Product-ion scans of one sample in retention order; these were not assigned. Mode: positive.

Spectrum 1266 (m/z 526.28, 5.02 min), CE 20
| Ion m/z | Intensity (%) |
| :--- | :--- |
| 104.11 | 59 |
| 105.11 | 4 |
| 184.08 | 69 |
| 185.08 | 5 |
| 506.37 | 5 |
| 523.37 | 4 |
| 524.38 | 100 |
| 526.39 | 8 |

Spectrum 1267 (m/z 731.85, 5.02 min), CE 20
| Ion m/z | Intensity (%) |
| :--- | :--- |
| 87.05 | 20 |
| 87.09 | 14 |
| 89.06 | 100 |
| 101.06 | 17 |
| 101.10 | 19 |
| 103.08 | 50 |
| 133.09 | 48 |
| 147.11 | 48 |
| 177.12 | 27 |
| 191.13 | 20 |

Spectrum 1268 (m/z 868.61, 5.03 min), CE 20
| Ion m/z | Intensity (%) |
| :--- | :--- |
| 89.06 | 88 |
| 103.08 | 28 |
| 133.09 | 86 |
| 147.11 | 39 |
| 191.13 | 27 |
| 496.35 | 100 |
| 524.37 | 29 |

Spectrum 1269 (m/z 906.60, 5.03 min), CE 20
| Ion m/z | Intensity (%) |
| :--- | :--- |
| 496.35 | 100 |
| 497.35 | 27 |
| 498.35 | 5 |

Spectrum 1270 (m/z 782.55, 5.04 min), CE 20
| Ion m/z | Intensity (%) |
| :--- | :--- |
| 89.06 | 98 |
| 103.08 | 52 |
| 133.09 | 100 |
| 145.13 | 25 |
| 147.11 | 35 |
| 177.12 | 27 |
| 184.08 | 68 |
| 191.13 | 38 |
| 205.15 | 24 |
| 782.58 | 51 |

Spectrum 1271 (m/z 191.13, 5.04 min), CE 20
| Ion m/z | Intensity (%) |
| :--- | :--- |
| 67.06 | 42 |
| 71.05 | 27 |
| 93.07 | 29 |
| 95.09 | 100 |
| 109.11 | 27 |
| 119.09 | 25 |
| 137.10 | 82 |

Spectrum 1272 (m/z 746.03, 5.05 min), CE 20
| Ion m/z | Intensity (%) |
| :--- | :--- |
| 87.05 | 30 |
| 87.08 | 21 |
| 89.06 | 100 |
| 103.08 | 69 |
| 133.09 | 95 |
| 145.13 | 21 |
| 147.11 | 43 |
| 159.14 | 19 |
| 177.12 | 20 |
| 191.13 | 32 |

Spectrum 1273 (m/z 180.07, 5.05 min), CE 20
| Ion m/z | Intensity (%) |
| :--- | :--- |
| 105.04 | 100 |

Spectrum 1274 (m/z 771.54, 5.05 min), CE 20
| Ion m/z | Intensity (%) |
| :--- | :--- |
| 87.05 | 22 |
| 87.08 | 27 |
| 89.06 | 100 |
| 101.10 | 21 |
| 103.08 | 62 |
| 133.09 | 93 |
| 147.11 | 41 |
| 177.12 | 41 |
| 191.13 | 30 |
| 205.15 | 24 |

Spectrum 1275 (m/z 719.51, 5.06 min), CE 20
| Ion m/z | Intensity (%) |
| :--- | :--- |
| 89.06 | 100 |
| 101.06 | 13 |
| 101.10 | 16 |
| 103.08 | 33 |
| 133.09 | 76 |
| 145.13 | 14 |
| 147.11 | 35 |
| 177.12 | 27 |
| 191.13 | 35 |
| 205.15 | 17 |

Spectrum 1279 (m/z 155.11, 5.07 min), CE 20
| Ion m/z | Intensity (%) |
| :--- | :--- |
| 153.07 | 100 |

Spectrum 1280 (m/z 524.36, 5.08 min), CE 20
| Ion m/z | Intensity (%) |
| :--- | :--- |
| 86.10 | 4 |
| 104.11 | 84 |
| 105.12 | 5 |
| 184.08 | 100 |
| 185.08 | 6 |
| 506.37 | 6 |
| 522.36 | 51 |
| 524.38 | 99 |

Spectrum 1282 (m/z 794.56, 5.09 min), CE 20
| Ion m/z | Intensity (%) |
| :--- | :--- |
| 87.05 | 22 |
| 89.06 | 100 |
| 103.08 | 52 |
| 117.10 | 24 |
| 133.09 | 57 |
| 147.11 | 48 |
| 177.12 | 23 |
| 191.14 | 23 |
| 496.35 | 98 |
| 497.35 | 25 |

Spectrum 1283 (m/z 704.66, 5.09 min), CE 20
| Ion m/z | Intensity (%) |
| :--- | :--- |
| 89.06 | 58 |
| 101.06 | 14 |
| 101.10 | 15 |
| 103.08 | 30 |
| 133.09 | 58 |
| 147.11 | 32 |
| 177.12 | 18 |
| 184.08 | 100 |
| 518.33 | 18 |
| 704.60 | 20 |

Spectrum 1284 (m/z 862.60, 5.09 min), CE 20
| Ion m/z | Intensity (%) |
| :--- | :--- |
| 89.06 | 100 |
| 101.10 | 33 |
| 103.08 | 64 |
| 133.09 | 70 |
| 147.11 | 68 |
| 177.12 | 34 |
| 191.13 | 36 |
| 496.35 | 51 |

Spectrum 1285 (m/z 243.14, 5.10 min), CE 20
| Ion m/z | Intensity (%) |
| :--- | :--- |
| 84.05 | 65 |
| 86.10 | 100 |

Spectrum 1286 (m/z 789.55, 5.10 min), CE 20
| Ion m/z | Intensity (%) |
| :--- | :--- |
| 89.06 | 100 |
| 101.06 | 20 |
| 103.08 | 41 |
| 133.09 | 74 |
| 147.11 | 40 |
| 177.12 | 24 |
| 184.08 | 28 |
| 191.13 | 21 |
| 786.61 | 22 |
| 787.62 | 20 |

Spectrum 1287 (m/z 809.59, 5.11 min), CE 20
| Ion m/z | Intensity (%) |
| :--- | :--- |
| 89.06 | 100 |
| 101.10 | 21 |
| 103.08 | 55 |
| 117.10 | 19 |
| 133.09 | 76 |
| 147.11 | 46 |
| 177.12 | 28 |
| 184.08 | 29 |
| 496.35 | 55 |
| 807.59 | 22 |

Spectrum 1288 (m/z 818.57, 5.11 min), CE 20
| Ion m/z | Intensity (%) |
| :--- | :--- |
| 87.08 | 26 |
| 89.06 | 100 |
| 103.08 | 42 |
| 131.11 | 25 |
| 133.09 | 70 |
| 147.11 | 42 |
| 159.14 | 24 |
| 191.13 | 33 |
| 235.16 | 21 |
| 496.35 | 27 |

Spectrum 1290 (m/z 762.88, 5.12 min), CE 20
| Ion m/z | Intensity (%) |
| :--- | :--- |
| 87.08 | 26 |
| 89.06 | 100 |
| 101.06 | 25 |
| 103.08 | 51 |
| 133.09 | 78 |
| 147.11 | 33 |
| 177.12 | 37 |
| 184.08 | 36 |
| 191.13 | 29 |
| 760.59 | 59 |

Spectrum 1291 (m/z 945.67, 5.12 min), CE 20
| Ion m/z | Intensity (%) |
| :--- | :--- |
| 89.06 | 5 |
| 496.35 | 100 |
| 497.35 | 28 |
| 498.35 | 6 |

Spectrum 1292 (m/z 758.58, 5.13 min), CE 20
| Ion m/z | Intensity (%) |
| :--- | :--- |
| 87.08 | 13 |
| 89.06 | 65 |
| 101.10 | 12 |
| 103.08 | 33 |
| 133.09 | 57 |
| 147.11 | 30 |
| 177.12 | 15 |
| 184.08 | 81 |
| 191.13 | 15 |
| 758.58 | 100 |

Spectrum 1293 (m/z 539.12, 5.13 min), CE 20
| Ion m/z | Intensity (%) |
| :--- | :--- |
| 104.11 | 13 |
| 184.08 | 10 |
| 539.12 | 100 |

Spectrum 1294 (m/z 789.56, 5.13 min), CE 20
| Ion m/z | Intensity (%) |
| :--- | :--- |
| 87.05 | 20 |
| 89.06 | 100 |
| 103.08 | 51 |
| 133.09 | 80 |
| 145.13 | 25 |
| 147.11 | 44 |
| 177.12 | 32 |
| 191.13 | 41 |
| 786.61 | 25 |
| 787.61 | 26 |

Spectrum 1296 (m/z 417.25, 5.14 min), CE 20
| Ion m/z | Intensity (%) |
| :--- | :--- |
| 171.14 | 100 |

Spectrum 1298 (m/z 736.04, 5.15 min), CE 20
| Ion m/z | Intensity (%) |
| :--- | :--- |
| 85.07 | 14 |
| 87.05 | 21 |
| 89.06 | 100 |
| 103.08 | 61 |
| 133.09 | 72 |
| 145.13 | 16 |
| 147.11 | 35 |
| 177.12 | 21 |
| 191.13 | 31 |
| 496.35 | 17 |

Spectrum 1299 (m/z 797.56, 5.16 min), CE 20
| Ion m/z | Intensity (%) |
| :--- | :--- |
| 87.08 | 17 |
| 89.06 | 84 |
| 103.08 | 27 |
| 117.10 | 16 |
| 133.09 | 51 |
| 147.11 | 26 |
| 177.12 | 27 |
| 191.13 | 17 |
| 496.35 | 100 |
| 497.35 | 28 |

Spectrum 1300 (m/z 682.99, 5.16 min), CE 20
| Ion m/z | Intensity (%) |
| :--- | :--- |
| 87.05 | 23 |
| 89.06 | 100 |
| 103.08 | 60 |
| 133.09 | 72 |
| 147.11 | 40 |
| 177.12 | 23 |
| 191.14 | 24 |
| 663.46 | 52 |
| 664.47 | 45 |
| 683.27 | 35 |

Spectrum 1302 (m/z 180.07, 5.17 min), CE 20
| Ion m/z | Intensity (%) |
| :--- | :--- |
| 105.04 | 100 |
| 106.04 | 5 |

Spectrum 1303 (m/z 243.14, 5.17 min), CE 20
| Ion m/z | Intensity (%) |
| :--- | :--- |
| 84.05 | 100 |
| 86.10 | 77 |
| 132.11 | 33 |

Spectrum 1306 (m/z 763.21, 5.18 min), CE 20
| Ion m/z | Intensity (%) |
| :--- | :--- |
| 89.06 | 100 |
| 101.10 | 22 |
| 103.08 | 40 |
| 133.09 | 68 |
| 147.11 | 31 |
| 177.12 | 20 |
| 184.08 | 41 |
| 191.13 | 22 |
| 760.59 | 50 |
| 761.59 | 31 |

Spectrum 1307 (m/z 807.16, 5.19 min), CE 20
| Ion m/z | Intensity (%) |
| :--- | :--- |
| 87.09 | 15 |
| 89.06 | 100 |
| 103.08 | 48 |
| 133.09 | 67 |
| 147.11 | 48 |
| 177.12 | 17 |
| 184.08 | 34 |
| 191.13 | 24 |
| 235.16 | 15 |
| 496.35 | 50 |

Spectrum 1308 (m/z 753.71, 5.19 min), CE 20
| Ion m/z | Intensity (%) |
| :--- | :--- |
| 87.08 | 15 |
| 89.06 | 100 |
| 101.06 | 17 |
| 101.10 | 15 |
| 103.08 | 50 |
| 133.09 | 57 |
| 147.11 | 26 |
| 177.12 | 25 |
| 184.08 | 23 |
| 191.13 | 30 |

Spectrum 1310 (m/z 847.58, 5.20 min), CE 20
| Ion m/z | Intensity (%) |
| :--- | :--- |
| 87.08 | 22 |
| 89.06 | 76 |
| 103.08 | 26 |
| 131.11 | 22 |
| 133.09 | 49 |
| 147.11 | 30 |
| 177.12 | 27 |
| 205.15 | 20 |
| 496.35 | 100 |
| 497.35 | 39 |

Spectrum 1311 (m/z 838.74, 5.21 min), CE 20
| Ion m/z | Intensity (%) |
| :--- | :--- |
| 87.05 | 25 |
| 87.08 | 28 |
| 89.06 | 100 |
| 103.08 | 62 |
| 131.11 | 26 |
| 133.09 | 70 |
| 147.11 | 61 |
| 191.13 | 36 |
| 496.35 | 44 |
| 524.37 | 27 |

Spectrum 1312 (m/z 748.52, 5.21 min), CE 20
| Ion m/z | Intensity (%) |
| :--- | :--- |
| 73.07 | 18 |
| 87.08 | 20 |
| 89.06 | 100 |
| 101.07 | 19 |
| 101.10 | 20 |
| 103.08 | 38 |
| 133.09 | 64 |
| 147.11 | 25 |
| 177.12 | 22 |
| 191.13 | 26 |

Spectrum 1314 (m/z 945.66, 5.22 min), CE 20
| Ion m/z | Intensity (%) |
| :--- | :--- |
| 496.35 | 100 |
| 497.35 | 26 |
| 945.66 | 6 |

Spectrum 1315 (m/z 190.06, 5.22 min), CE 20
| Ion m/z | Intensity (%) |
| :--- | :--- |
| 67.06 | 27 |
| 71.05 | 34 |
| 93.07 | 28 |
| 95.09 | 100 |
| 109.11 | 50 |
| 119.09 | 36 |
| 137.10 | 60 |
| 144.05 | 29 |
| 162.06 | 53 |
| 190.06 | 32 |

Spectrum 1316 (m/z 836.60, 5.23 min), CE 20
| Ion m/z | Intensity (%) |
| :--- | :--- |
| 73.03 | 27 |
| 87.05 | 27 |
| 89.06 | 100 |
| 103.08 | 55 |
| 133.09 | 75 |
| 145.13 | 30 |
| 147.11 | 52 |
| 177.12 | 42 |
| 191.13 | 37 |
| 205.15 | 33 |

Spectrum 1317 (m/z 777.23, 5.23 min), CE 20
| Ion m/z | Intensity (%) |
| :--- | :--- |
| 87.05 | 18 |
| 89.06 | 100 |
| 101.06 | 15 |
| 103.08 | 57 |
| 117.10 | 17 |
| 133.09 | 87 |
| 147.11 | 40 |
| 177.12 | 24 |
| 184.08 | 18 |
| 191.13 | 35 |

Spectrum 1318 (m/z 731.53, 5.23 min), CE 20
| Ion m/z | Intensity (%) |
| :--- | :--- |
| 87.08 | 21 |
| 89.06 | 100 |
| 101.06 | 18 |
| 103.08 | 65 |
| 117.10 | 17 |
| 133.09 | 67 |
| 147.11 | 31 |
| 177.12 | 33 |
| 191.13 | 22 |
| 205.15 | 18 |

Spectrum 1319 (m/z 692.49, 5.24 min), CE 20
| Ion m/z | Intensity (%) |
| :--- | :--- |
| 73.03 | 16 |
| 87.05 | 29 |
| 89.06 | 100 |
| 101.07 | 17 |
| 103.08 | 38 |
| 133.09 | 78 |
| 147.11 | 41 |
| 161.12 | 15 |
| 177.12 | 18 |
| 191.13 | 19 |

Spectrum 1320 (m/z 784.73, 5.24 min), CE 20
| Ion m/z | Intensity (%) |
| :--- | :--- |
| 89.06 | 75 |
| 101.10 | 17 |
| 103.08 | 43 |
| 133.09 | 50 |
| 147.11 | 30 |
| 177.12 | 23 |
| 184.08 | 100 |
| 191.13 | 19 |
| 782.58 | 59 |
| 784.59 | 63 |

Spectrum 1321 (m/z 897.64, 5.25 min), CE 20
| Ion m/z | Intensity (%) |
| :--- | :--- |
| 89.06 | 76 |
| 103.08 | 51 |
| 117.10 | 33 |
| 133.09 | 100 |
| 147.11 | 59 |
| 191.13 | 36 |
| 496.35 | 51 |

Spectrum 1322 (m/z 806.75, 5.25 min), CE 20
| Ion m/z | Intensity (%) |
| :--- | :--- |
| 89.06 | 100 |
| 103.08 | 39 |
| 133.09 | 78 |
| 145.13 | 20 |
| 147.11 | 31 |
| 177.12 | 29 |
| 184.08 | 30 |
| 191.13 | 23 |
| 496.35 | 44 |
| 806.57 | 49 |

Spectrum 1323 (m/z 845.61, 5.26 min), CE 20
| Ion m/z | Intensity (%) |
| :--- | :--- |
| 89.06 | 49 |
| 101.06 | 14 |
| 103.08 | 33 |
| 129.09 | 16 |
| 133.09 | 50 |
| 147.11 | 27 |
| 177.12 | 22 |
| 191.13 | 15 |
| 496.35 | 100 |
| 497.35 | 30 |

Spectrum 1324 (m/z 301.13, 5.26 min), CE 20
| Ion m/z | Intensity (%) |
| :--- | :--- |
| 113.07 | 100 |

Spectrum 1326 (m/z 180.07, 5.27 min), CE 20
| Ion m/z | Intensity (%) |
| :--- | :--- |
| 77.04 | 7 |
| 95.05 | 5 |
| 105.04 | 100 |
| 106.04 | 6 |

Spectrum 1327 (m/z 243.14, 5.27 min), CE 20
| Ion m/z | Intensity (%) |
| :--- | :--- |
| 84.05 | 93 |
| 86.10 | 100 |
| 132.11 | 84 |
| 197.13 | 34 |
| 243.14 | 13 |

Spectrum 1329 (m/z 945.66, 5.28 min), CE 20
| Ion m/z | Intensity (%) |
| :--- | :--- |
| 496.35 | 100 |
| 497.35 | 27 |
| 498.35 | 5 |

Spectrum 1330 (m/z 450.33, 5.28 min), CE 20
| Ion m/z | Intensity (%) |
| :--- | :--- |
| 155.02 | 24 |
| 173.03 | 10 |
| 263.24 | 10 |
| 337.28 | 44 |
| 339.28 | 16 |
| 414.31 | 100 |
| 415.31 | 21 |
| 417.25 | 31 |
| 432.32 | 30 |
| 450.33 | 9 |

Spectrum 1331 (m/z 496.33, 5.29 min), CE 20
| Ion m/z | Intensity (%) |
| :--- | :--- |
| 104.11 | 64 |
| 184.08 | 100 |
| 185.08 | 5 |
| 478.34 | 5 |
| 496.35 | 85 |

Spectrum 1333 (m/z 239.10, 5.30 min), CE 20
| Ion m/z | Intensity (%) |
| :--- | :--- |
| 105.04 | 100 |
| 179.08 | 59 |
| 193.09 | 75 |
| 239.10 | 39 |

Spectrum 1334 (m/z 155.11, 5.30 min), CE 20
| Ion m/z | Intensity (%) |
| :--- | :--- |
| 95.09 | 100 |
| 136.04 | 74 |
| 153.07 | 69 |

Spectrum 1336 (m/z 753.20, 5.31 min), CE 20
| Ion m/z | Intensity (%) |
| :--- | :--- |
| 87.05 | 17 |
| 89.06 | 100 |
| 101.06 | 17 |
| 101.10 | 22 |
| 103.08 | 51 |
| 117.10 | 16 |
| 133.09 | 65 |
| 147.11 | 46 |
| 177.12 | 27 |
| 191.13 | 28 |

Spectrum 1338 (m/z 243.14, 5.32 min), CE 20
| Ion m/z | Intensity (%) |
| :--- | :--- |
| 84.05 | 99 |
| 86.10 | 100 |
| 87.10 | 7 |
| 132.11 | 64 |
| 197.13 | 22 |
| 243.14 | 9 |

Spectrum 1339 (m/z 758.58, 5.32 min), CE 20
| Ion m/z | Intensity (%) |
| :--- | :--- |
| 89.06 | 33 |
| 101.06 | 9 |
| 103.08 | 16 |
| 133.09 | 26 |
| 147.11 | 16 |
| 177.12 | 8 |
| 184.08 | 81 |
| 191.13 | 11 |
| 756.56 | 6 |
| 758.58 | 100 |

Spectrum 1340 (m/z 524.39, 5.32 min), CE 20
| Ion m/z | Intensity (%) |
| :--- | :--- |
| 104.11 | 71 |
| 184.08 | 95 |
| 185.08 | 5 |
| 506.37 | 5 |
| 522.36 | 46 |
| 524.38 | 100 |

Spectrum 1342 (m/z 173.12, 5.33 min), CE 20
| Ion m/z | Intensity (%) |
| :--- | :--- |
| 95.09 | 100 |
| 137.10 | 57 |

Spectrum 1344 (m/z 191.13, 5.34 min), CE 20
| Ion m/z | Intensity (%) |
| :--- | :--- |
| 67.06 | 25 |
| 71.05 | 13 |
| 93.07 | 20 |
| 95.09 | 100 |
| 109.11 | 14 |
| 119.09 | 12 |
| 137.10 | 29 |
| 144.05 | 14 |
| 155.11 | 18 |
| 162.06 | 25 |

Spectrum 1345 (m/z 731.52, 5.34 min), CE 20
| Ion m/z | Intensity (%) |
| :--- | :--- |
| 87.05 | 17 |
| 89.06 | 100 |
| 103.08 | 48 |
| 117.10 | 15 |
| 133.09 | 80 |
| 147.11 | 36 |
| 177.12 | 20 |
| 184.08 | 24 |
| 191.13 | 20 |
| 205.15 | 16 |

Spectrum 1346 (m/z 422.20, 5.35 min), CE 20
| Ion m/z | Intensity (%) |
| :--- | :--- |
| 105.04 | 100 |
| 132.11 | 27 |
| 171.15 | 21 |
| 180.07 | 100 |
| 197.13 | 41 |
| 243.14 | 92 |
| 244.15 | 13 |

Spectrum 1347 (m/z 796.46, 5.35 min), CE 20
| Ion m/z | Intensity (%) |
| :--- | :--- |
| 89.06 | 32 |
| 101.10 | 10 |
| 103.08 | 21 |
| 133.09 | 24 |
| 147.11 | 20 |
| 177.12 | 10 |
| 184.08 | 11 |
| 191.13 | 10 |
| 496.35 | 100 |
| 497.35 | 32 |

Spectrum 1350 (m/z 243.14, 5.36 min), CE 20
| Ion m/z | Intensity (%) |
| :--- | :--- |
| 84.05 | 100 |
| 85.05 | 4 |
| 86.10 | 94 |
| 87.10 | 5 |
| 132.11 | 59 |
| 133.11 | 4 |
| 197.13 | 25 |
| 243.14 | 7 |

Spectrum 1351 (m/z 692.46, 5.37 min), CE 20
| Ion m/z | Intensity (%) |
| :--- | :--- |
| 89.06 | 100 |
| 103.08 | 41 |
| 133.09 | 73 |
| 147.11 | 36 |
| 191.13 | 27 |
| 414.31 | 96 |
| 415.31 | 29 |
| 432.32 | 51 |
| 450.33 | 74 |
| 451.33 | 23 |

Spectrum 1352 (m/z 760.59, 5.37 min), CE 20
| Ion m/z | Intensity (%) |
| :--- | :--- |
| 89.06 | 32 |
| 103.08 | 17 |
| 129.10 | 6 |
| 133.09 | 24 |
| 147.11 | 13 |
| 177.12 | 11 |
| 184.08 | 87 |
| 191.13 | 8 |
| 758.58 | 100 |
| 760.59 | 45 |

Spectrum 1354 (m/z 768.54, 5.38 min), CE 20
| Ion m/z | Intensity (%) |
| :--- | :--- |
| 87.08 | 18 |
| 89.06 | 100 |
| 101.06 | 22 |
| 101.10 | 18 |
| 103.08 | 56 |
| 129.10 | 16 |
| 133.09 | 67 |
| 147.11 | 37 |
| 177.12 | 31 |
| 191.13 | 31 |

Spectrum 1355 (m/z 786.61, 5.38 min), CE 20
| Ion m/z | Intensity (%) |
| :--- | :--- |
| 89.06 | 59 |
| 103.08 | 23 |
| 133.09 | 42 |
| 147.11 | 34 |
| 177.12 | 20 |
| 184.08 | 100 |
| 191.13 | 18 |
| 783.58 | 18 |
| 784.59 | 80 |
| 786.61 | 73 |

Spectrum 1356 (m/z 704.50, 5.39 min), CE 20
| Ion m/z | Intensity (%) |
| :--- | :--- |
| 87.05 | 13 |
| 89.06 | 57 |
| 101.06 | 13 |
| 103.08 | 26 |
| 133.09 | 36 |
| 147.11 | 20 |
| 177.12 | 15 |
| 184.08 | 100 |
| 191.13 | 13 |
| 704.59 | 15 |

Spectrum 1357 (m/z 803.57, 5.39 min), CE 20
| Ion m/z | Intensity (%) |
| :--- | :--- |
| 87.08 | 22 |
| 89.06 | 100 |
| 101.06 | 21 |
| 103.08 | 43 |
| 133.09 | 84 |
| 147.11 | 37 |
| 177.12 | 33 |
| 184.08 | 43 |
| 191.13 | 32 |
| 496.35 | 44 |

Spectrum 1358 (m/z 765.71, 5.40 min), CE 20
| Ion m/z | Intensity (%) |
| :--- | :--- |
| 87.05 | 22 |
| 87.08 | 22 |
| 89.06 | 100 |
| 101.06 | 24 |
| 101.10 | 23 |
| 103.08 | 60 |
| 133.09 | 87 |
| 147.11 | 51 |
| 177.12 | 34 |
| 191.13 | 33 |

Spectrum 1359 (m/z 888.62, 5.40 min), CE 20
| Ion m/z | Intensity (%) |
| :--- | :--- |
| 87.08 | 44 |
| 89.06 | 100 |
| 101.10 | 27 |
| 103.08 | 68 |
| 117.10 | 32 |
| 133.09 | 78 |
| 145.13 | 29 |
| 147.11 | 64 |
| 177.12 | 28 |
| 496.35 | 65 |

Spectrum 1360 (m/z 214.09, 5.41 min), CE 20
| Ion m/z | Intensity (%) |
| :--- | :--- |
| 136.08 | 54 |
| 151.10 | 100 |

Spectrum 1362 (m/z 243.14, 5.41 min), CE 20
| Ion m/z | Intensity (%) |
| :--- | :--- |
| 84.05 | 87 |
| 85.05 | 6 |
| 86.10 | 100 |
| 87.10 | 5 |
| 132.11 | 62 |
| 133.11 | 4 |
| 197.13 | 29 |
| 243.14 | 8 |

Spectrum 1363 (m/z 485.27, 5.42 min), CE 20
| Ion m/z | Intensity (%) |
| :--- | :--- |
| 86.10 | 4 |
| 104.11 | 14 |
| 132.11 | 19 |
| 184.08 | 8 |
| 197.13 | 20 |
| 243.14 | 100 |
| 244.14 | 13 |
| 483.34 | 8 |
| 483.37 | 8 |
| 485.27 | 6 |

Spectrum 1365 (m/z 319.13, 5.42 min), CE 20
| Ion m/z | Intensity (%) |
| :--- | :--- |
| 226.08 | 23 |
| 241.10 | 71 |
| 255.12 | 49 |
| 256.10 | 66 |
| 283.11 | 100 |
| 301.13 | 85 |
| 302.11 | 60 |

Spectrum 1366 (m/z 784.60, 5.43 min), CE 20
| Ion m/z | Intensity (%) |
| :--- | :--- |
| 89.06 | 36 |
| 103.08 | 18 |
| 133.09 | 26 |
| 145.13 | 8 |
| 147.11 | 19 |
| 177.12 | 13 |
| 184.08 | 100 |
| 191.13 | 12 |
| 782.58 | 63 |
| 784.59 | 62 |

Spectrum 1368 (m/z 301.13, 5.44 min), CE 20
| Ion m/z | Intensity (%) |
| :--- | :--- |
| 84.05 | 49 |
| 86.10 | 63 |
| 132.11 | 40 |
| 197.14 | 28 |
| 243.14 | 100 |
| 255.12 | 20 |

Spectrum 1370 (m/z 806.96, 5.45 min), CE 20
| Ion m/z | Intensity (%) |
| :--- | :--- |
| 89.06 | 85 |
| 101.06 | 23 |
| 103.08 | 45 |
| 133.09 | 83 |
| 147.11 | 52 |
| 177.12 | 29 |
| 184.08 | 92 |
| 191.13 | 32 |
| 496.35 | 53 |
| 806.58 | 100 |

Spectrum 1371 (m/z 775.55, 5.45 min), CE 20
| Ion m/z | Intensity (%) |
| :--- | :--- |
| 87.05 | 22 |
| 87.09 | 25 |
| 89.06 | 100 |
| 103.08 | 51 |
| 133.09 | 72 |
| 147.11 | 44 |
| 177.12 | 34 |
| 184.08 | 31 |
| 191.13 | 28 |
| 756.56 | 31 |

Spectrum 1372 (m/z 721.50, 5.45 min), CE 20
| Ion m/z | Intensity (%) |
| :--- | :--- |
| 87.08 | 19 |
| 89.06 | 100 |
| 101.10 | 14 |
| 103.08 | 45 |
| 133.09 | 57 |
| 145.13 | 11 |
| 147.11 | 28 |
| 159.14 | 12 |
| 177.12 | 26 |
| 191.13 | 19 |

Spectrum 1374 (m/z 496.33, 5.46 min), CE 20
| Ion m/z | Intensity (%) |
| :--- | :--- |
| 104.11 | 63 |
| 184.08 | 100 |
| 185.08 | 5 |
| 478.34 | 5 |
| 496.35 | 87 |

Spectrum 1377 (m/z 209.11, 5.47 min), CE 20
| Ion m/z | Intensity (%) |
| :--- | :--- |
| 87.05 | 100 |

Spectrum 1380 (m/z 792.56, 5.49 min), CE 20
| Ion m/z | Intensity (%) |
| :--- | :--- |
| 87.08 | 21 |
| 89.06 | 100 |
| 101.06 | 17 |
| 103.08 | 53 |
| 133.09 | 69 |
| 147.11 | 40 |
| 177.12 | 22 |
| 191.13 | 27 |
| 205.15 | 15 |
| 496.35 | 91 |

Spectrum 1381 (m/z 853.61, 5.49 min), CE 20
| Ion m/z | Intensity (%) |
| :--- | :--- |
| 87.08 | 29 |
| 89.06 | 100 |
| 103.08 | 38 |
| 131.11 | 20 |
| 133.09 | 72 |
| 147.11 | 49 |
| 177.12 | 23 |
| 191.13 | 25 |
| 496.35 | 57 |
| 853.60 | 21 |

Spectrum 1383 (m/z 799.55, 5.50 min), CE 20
| Ion m/z | Intensity (%) |
| :--- | :--- |
| 89.06 | 100 |
| 103.08 | 52 |
| 133.09 | 72 |
| 147.11 | 44 |
| 177.12 | 31 |
| 184.08 | 50 |
| 191.13 | 37 |
| 496.35 | 57 |
| 497.35 | 35 |
| 780.57 | 33 |

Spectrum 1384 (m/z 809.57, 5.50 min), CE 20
| Ion m/z | Intensity (%) |
| :--- | :--- |
| 89.06 | 60 |
| 103.08 | 39 |
| 133.09 | 68 |
| 147.11 | 40 |
| 177.12 | 23 |
| 184.08 | 100 |
| 496.35 | 41 |
| 806.57 | 38 |
| 807.57 | 34 |
| 809.59 | 27 |

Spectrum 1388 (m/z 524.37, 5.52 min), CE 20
| Ion m/z | Intensity (%) |
| :--- | :--- |
| 104.11 | 61 |
| 184.08 | 100 |
| 185.08 | 6 |
| 522.36 | 35 |
| 524.38 | 87 |

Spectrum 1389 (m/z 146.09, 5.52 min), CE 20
| Ion m/z | Intensity (%) |
| :--- | :--- |
| 84.08 | 23 |
| 86.06 | 100 |
| 87.05 | 8 |
| 100.08 | 8 |
| 146.09 | 13 |

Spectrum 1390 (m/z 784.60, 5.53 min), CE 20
| Ion m/z | Intensity (%) |
| :--- | :--- |
| 87.08 | 6 |
| 89.06 | 26 |
| 103.08 | 15 |
| 133.09 | 24 |
| 147.11 | 12 |
| 177.12 | 9 |
| 184.08 | 100 |
| 191.13 | 9 |
| 782.58 | 50 |
| 784.59 | 59 |

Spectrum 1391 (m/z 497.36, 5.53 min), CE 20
| Ion m/z | Intensity (%) |
| :--- | :--- |
| 104.11 | 58 |
| 184.08 | 100 |
| 185.08 | 5 |
| 478.34 | 5 |
| 497.35 | 23 |

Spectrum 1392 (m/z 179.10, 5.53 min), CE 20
| Ion m/z | Intensity (%) |
| :--- | :--- |
| 105.04 | 100 |

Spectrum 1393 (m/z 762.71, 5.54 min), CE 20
| Ion m/z | Intensity (%) |
| :--- | :--- |
| 89.06 | 53 |
| 103.08 | 27 |
| 133.09 | 43 |
| 147.11 | 20 |
| 177.12 | 17 |
| 184.08 | 91 |
| 191.13 | 15 |
| 759.58 | 27 |
| 760.59 | 100 |
| 762.60 | 13 |

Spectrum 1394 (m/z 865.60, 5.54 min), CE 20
| Ion m/z | Intensity (%) |
| :--- | :--- |
| 87.09 | 25 |
| 89.06 | 100 |
| 101.10 | 23 |
| 103.08 | 49 |
| 131.11 | 26 |
| 133.09 | 86 |
| 145.13 | 25 |
| 147.11 | 44 |
| 177.12 | 28 |
| 191.13 | 42 |

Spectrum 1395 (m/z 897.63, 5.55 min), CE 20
| Ion m/z | Intensity (%) |
| :--- | :--- |
| 87.09 | 27 |
| 89.06 | 100 |
| 101.06 | 23 |
| 103.08 | 32 |
| 117.10 | 25 |
| 131.11 | 23 |
| 133.09 | 69 |
| 147.11 | 47 |
| 177.12 | 27 |
| 191.13 | 22 |

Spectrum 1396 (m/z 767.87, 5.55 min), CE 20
| Ion m/z | Intensity (%) |
| :--- | :--- |
| 87.05 | 22 |
| 89.06 | 100 |
| 101.10 | 19 |
| 103.08 | 56 |
| 131.11 | 18 |
| 133.09 | 69 |
| 147.11 | 37 |
| 177.12 | 32 |
| 191.13 | 21 |
| 205.15 | 21 |

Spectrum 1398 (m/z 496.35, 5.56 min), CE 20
| Ion m/z | Intensity (%) |
| :--- | :--- |
| 104.11 | 42 |
| 184.08 | 100 |
| 185.08 | 5 |
| 496.35 | 73 |

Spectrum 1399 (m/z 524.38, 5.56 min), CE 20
| Ion m/z | Intensity (%) |
| :--- | :--- |
| 104.11 | 50 |
| 184.08 | 100 |
| 185.08 | 5 |
| 522.36 | 27 |
| 524.38 | 72 |

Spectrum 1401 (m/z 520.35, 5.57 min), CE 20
| Ion m/z | Intensity (%) |
| :--- | :--- |
| 104.11 | 54 |
| 184.08 | 100 |
| 520.35 | 20 |

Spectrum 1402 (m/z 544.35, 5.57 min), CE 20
| Ion m/z | Intensity (%) |
| :--- | :--- |
| 104.11 | 67 |
| 184.08 | 88 |
| 185.08 | 5 |
| 526.34 | 5 |
| 542.34 | 5 |
| 544.35 | 100 |

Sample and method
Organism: Homo sapiens
Instrument: Bruker Impact II QqTOF
Study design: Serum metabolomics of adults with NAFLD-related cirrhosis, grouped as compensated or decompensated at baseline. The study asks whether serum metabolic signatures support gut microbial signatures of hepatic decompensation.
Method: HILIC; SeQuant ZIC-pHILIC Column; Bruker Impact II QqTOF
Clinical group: compensated NAFLD-related cirrhosis
Material: serum
Run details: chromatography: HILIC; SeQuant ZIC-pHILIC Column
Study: Cirrhosis-related metabolomics study
